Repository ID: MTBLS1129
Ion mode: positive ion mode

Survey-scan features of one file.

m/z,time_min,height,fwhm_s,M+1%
217.107,7.96,6.9e3,2,-
538.331,7.97,1.4e4,4,24
667.559,7.97,6.2e3,2,-
184.986,7.98,1.5e4,23,-
494.590,7.98,7.3e3,3,-
236.073,7.98,6.2e3,17,-
536.407,7.98,6.6e3,4,-
186.982,7.98,5.8e3,24,-
307.262,7.99,8.0e3,3,-
363.183,7.99,5.1e3,3,-
194.154,8.00,1.7e4,103,-
796.595,8.00,5.1e3,3,-
125.986,8.01,2.9e4,2,-
284.295,8.01,2.1e4,3,-
332.332,8.01,1.7e4,1,-
393.213,8.01,1.3e4,2,-
256.263,8.01,9.5e3,1,-
310.311,8.01,8.0e3,1,-
377.243,8.01,2.6e4,3,20
496.372,8.01,1.1e4,4,-
747.599,8.01,7.3e3,23,-
354.286,8.01,7.3e3,15,-
627.532,8.01,5.4e3,20,42
675.542,8.02,3.2e4,18,37
389.198,8.02,2.9e4,3,22
744.556,8.02,2.5e4,27,28
562.421,8.02,1.1e4,4,32
387.196,8.02,6.6e3,3,-
564.341,8.02,6.4e3,3,-
518.354,8.02,6.2e3,5,22
568.565,8.02,5.3e3,22,36
774.606,8.02,5.2e3,14,-
814.632,8.03,6.1e3,21,-
550.422,8.03,6.0e3,27,-
111.021,8.03,5.5e3,29,-
560.406,8.03,9.8e3,6,39
217.107,8.03,6.0e3,3,-
540.534,8.04,2.0e4,3,33
217.104,8.04,6.1e3,14,-
538.423,8.04,1.7e4,3,33
199.188,8.07,9.4e3,31,-
564.438,8.07,1.5e4,4,33
702.552,8.08,1.1e4,11,-
361.231,8.08,9.8e3,3,-
354.194,8.08,7.8e3,2,23
395.221,8.09,3.5e4,3,22
701.557,8.09,1.7e4,17,68
586.420,8.09,1.7e4,3,29
372.292,8.09,1.4e4,6,22
393.221,8.09,5.6e3,3,-
546.390,8.12,1.4e4,4,28
730.523,8.13,8.1e3,13,-
339.183,8.13,1.5e4,4,20
339.288,8.13,1.3e4,6,20
697.523,8.14,4.2e4,6,35
724.527,8.14,4.2e4,11,-
798.537,8.14,3.0e4,21,-
872.535,8.14,1.8e4,6,36
666.481,8.14,1.6e4,4,40
820.521,8.14,1.5e4,20,40
772.522,8.14,1.0e4,7,-
301.076,8.14,9.0e3,10,18
700.496,8.14,6.2e3,2,-
670.421,8.14,5.4e3,10,-
738.525,8.14,4.9e3,4,51
752.524,8.14,4.0e4,3,36
473.264,8.14,4.0e4,8,21
850.552,8.14,4.0e4,6,37
495.248,8.14,3.8e4,3,23
581.366,8.14,3.6e4,10,28
783.074,8.14,3.5e4,3,8
725.830,8.14,3.4e4,3,10
802.533,8.14,2.8e4,3,-
405.261,8.14,2.7e4,75,-
856.578,8.14,2.7e4,3,33
808.867,8.14,2.6e4,3,6
814.571,8.14,2.6e4,3,31
625.391,8.14,2.4e4,10,33
792.563,8.14,2.3e4,6,52
836.609,8.14,2.2e4,4,30
380.209,8.14,2.1e4,4,22
794.589,8.14,2.1e4,4,24
740.528,8.14,1.9e4,6,-
854.562,8.14,1.5e4,3,37
770.499,8.14,1.5e4,13,60
783.212,8.14,1.5e4,2,-
681.576,8.14,1.4e4,3,40
745.480,8.14,1.3e4,4,-
876.568,8.14,1.2e4,7,36
824.549,8.14,1.1e4,8,-
743.546,8.14,8.7e3,7,-
668.497,8.14,8.5e3,3,-
727.847,8.14,8.1e3,3,-
357.138,8.14,7.9e3,82,26
378.209,8.14,6.9e3,4,27
874.548,8.14,6.9e3,6,-
780.832,8.14,6.8e3,2,-
568.373,8.14,6.6e3,4,40
602.449,8.14,6.2e3,3,-
747.483,8.14,6.0e3,6,-
